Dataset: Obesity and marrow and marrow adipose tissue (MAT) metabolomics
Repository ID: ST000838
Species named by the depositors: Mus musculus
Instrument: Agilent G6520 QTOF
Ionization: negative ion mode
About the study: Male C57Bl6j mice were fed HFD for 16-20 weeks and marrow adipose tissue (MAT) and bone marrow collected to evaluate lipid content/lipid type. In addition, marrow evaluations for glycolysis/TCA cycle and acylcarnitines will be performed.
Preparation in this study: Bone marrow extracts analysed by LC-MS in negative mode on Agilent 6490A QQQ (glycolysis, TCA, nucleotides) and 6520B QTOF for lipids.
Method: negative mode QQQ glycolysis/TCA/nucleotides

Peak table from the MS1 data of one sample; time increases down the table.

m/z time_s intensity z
527.282 1832 8.6e2 -
528.293 1832 7.7e2 -
289.098 1832 7.5e2 -
275.110 1834 9.4e2 -
306.064 1834 7.7e2 -
367.890 1835 8.8e2 -
663.349 1835 7.5e2 -
431.184 1836 8.5e2 -
281.253 1837 1.0e3 -
462.278 1837 9.6e2 -
390.133 1837 9.2e2 -
458.226 1837 8.9e2 -
463.277 1838 1.4e3 -
195.037 1838 1.0e3 -
346.098 1838 8.8e2 -
368.889 1838 7.5e2 -
285.102 1839 1.0e3 -
193.060 1842 7.7e2 -
290.074 1843 8.3e2 -
389.124 1844 1.3e3 -
444.245 1844 1.2e3 -
444.978 1844 1.1e3 -
462.272 1845 1.0e3 -
673.352 1846 8.0e2 -
407.283 1846 7.7e2 -
474.257 1849 7.7e2 -
331.101 1850 1.3e3 -
171.138 1850 7.3e2 -
253.022 1851 1.3e3 -
517.281 1851 1.1e3 -
316.069 1852 1.2e3 -
504.283 1852 7.4e2 -
257.823 1853 9.2e2 -
275.112 1853 8.4e2 -
388.137 1855 1.5e3 -
338.900 1855 1.1e3 -
331.925 1855 8.1e2 -
260.922 1856 9.6e2 -
505.285 1856 9.2e2 -
156.947 1856 8.8e2 -
474.247 1856 7.7e2 -
309.102 1857 9.2e2 -
622.327 1857 8.5e2 -
326.023 1858 1.1e3 -
241.221 1858 8.5e2 -
488.277 1859 1.4e3 -
433.297 1859 1.2e3 -
367.069 1859 7.6e2 -
275.109 1860 9.1e2 -
588.963 1860 7.6e2 -
325.189 1861 1.3e3 -
352.859 1861 7.6e2 -
214.918 1861 7.6e2 -
358.160 1861 7.3e2 -
472.253 1862 1.1e3 -
530.310 1862 8.2e2 -
304.064 1864 1.0e3 -
276.935 1865 1.3e3 -
263.059 1865 1.0e3 -
135.896 1867 9.6e2 -
389.122 1868 1.0e3 -
515.283 1869 1.2e3 -
513.296 1869 1.2e3 -
171.138 1869 8.7e2 -
499.280 1869 7.8e2 -
253.020 1870 1.2e3 -
394.981 1870 7.8e2 -
276.053 1871 1.6e3 -
517.291 1871 9.3e2 -
531.292 1872 8.2e2 -
367.065 1872 8.0e2 -
505.285 1874 8.1e2 -
338.901 1875 1.1e3 -
293.183 1875 1.1e3 -
177.042 1876 1.1e3 -
227.204 1876 1.1e3 -
517.282 1876 9.0e2 -
241.219 1876 8.5e2 -
365.034 1876 7.5e2 -
280.988 1877 1.0e3 -
285.103 1877 9.6e2 -
663.352 1877 8.6e2 -
346.094 1877 9.2e2 -
275.109 1877 9.2e2 -
527.281 1877 7.6e2 -
274.885 1878 7.7e2 -
473.263 1878 7.4e2 -
671.339 1878 7.4e2 -
389.123 1879 1.2e3 -
297.032 1879 9.2e2 -
673.359 1879 7.8e2 -
331.105 1880 1.2e3 -
294.893 1880 1.1e3 -
132.869 1880 8.5e2 -
372.142 1881 7.5e2 -
297.157 1882 8.9e2 -
325.186 1883 1.4e3 -
501.269 1885 1.5e3 -
472.247 1885 9.4e2 -
291.103 1885 9.3e2 -
